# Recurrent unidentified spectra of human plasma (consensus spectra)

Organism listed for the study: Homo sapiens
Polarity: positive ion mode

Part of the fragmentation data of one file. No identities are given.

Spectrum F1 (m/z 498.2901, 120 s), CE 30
         mz  norm. int.
    498.290         999

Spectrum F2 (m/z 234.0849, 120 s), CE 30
         mz  norm. int.
     56.965         145
     70.065         119
     72.081         274
     74.060         476
     81.070         129
     84.081         140
     84.960         211
     86.097         276
     95.086         121
    131.951         252
    146.060         178
    149.012         141
    149.961         407
    151.977         220
    162.969         135
    163.028         220
    216.123         256
    234.085         999

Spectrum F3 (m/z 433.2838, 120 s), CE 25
         mz  norm. int.
    154.086         196
    171.113          34
    172.097         559
    173.100          45
    197.128         107
    215.139         619
    216.143          48
    245.150          33
    263.160         196
    288.192          56
    302.207          73
    306.202         149
    342.202          32
    347.738          98
    351.723         104
    373.736          99
    374.239          31
    433.286         999

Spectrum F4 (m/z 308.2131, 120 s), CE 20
         mz  norm. int.
    154.086         176
    171.113          60
    172.097          61
    184.121          27
    197.129          46
    214.155          30
    215.139         204
    232.166          40
    269.173         163
    278.178          22
    290.695          91
    291.187          44
    299.208          65
    299.700         999
    300.201         258
    300.703          47
    308.213         309

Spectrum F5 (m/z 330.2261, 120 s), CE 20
         mz  norm. int.
    154.086         205
    172.097         147
    197.129         105
    214.155          29
    215.139         454
    216.143          40
    232.166          56
    236.168          60
    269.173          52
    290.695          41
    291.186          15
    299.700         283
    300.201          80
    312.216          17
    321.221         158
    321.714          73
    322.213          24
    330.226         999

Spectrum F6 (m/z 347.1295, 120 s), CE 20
         mz  norm. int.
     84.045          26
     86.097          21
    102.055          72
    110.072          49
    136.048          62
    148.061          19
    191.023          26
    215.077          22
    230.077          20
    235.093          15
    251.044          16
    260.096          28
    274.106          14
    283.111          49
    324.127         211
    329.118          14
    338.124         103
    347.129         999

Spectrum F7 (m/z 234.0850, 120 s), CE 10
         mz  norm. int.
    215.972          11
    234.085         999

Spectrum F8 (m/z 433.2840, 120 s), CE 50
         mz  norm. int.
     82.065          25
     98.984          27
    110.060          32
    110.096          65
    118.086          57
    126.091          38
    154.086         999
    155.090          78
    171.113          38
    172.097         258
    197.128         288
    198.132          31
    208.144          38
    215.139         104
    226.155          32
    245.150          26
    270.181          50
    288.192          26

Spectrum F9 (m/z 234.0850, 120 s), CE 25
         mz  norm. int.
     72.081          62
     74.060         126
     84.960          37
     86.097          70
    131.951          41
    146.060          45
    149.961          83
    151.977          47
    162.969          30
    163.028          54
    171.092          39
    173.961          36
    174.969          39
    185.961          48
    187.087          35
    188.022          32
    216.123          74
    234.085         999

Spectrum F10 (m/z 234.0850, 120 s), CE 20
         mz  norm. int.
     72.081          14
     74.060          34
     86.097          15
    131.951           9
    132.102          10
    146.060          11
    149.961          16
    151.977           9
    163.028          12
    171.092          14
    173.961          19
    174.969          16
    185.961          26
    187.087          13
    188.022          12
    215.972          13
    216.123          22
    234.085         999

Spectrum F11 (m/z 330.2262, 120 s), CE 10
         mz  norm. int.
    215.139          11
    299.700           5
    321.221          11
    330.226         999

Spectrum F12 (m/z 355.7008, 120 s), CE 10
         mz  norm. int.
    110.071           7
    237.135           9
    355.701         999
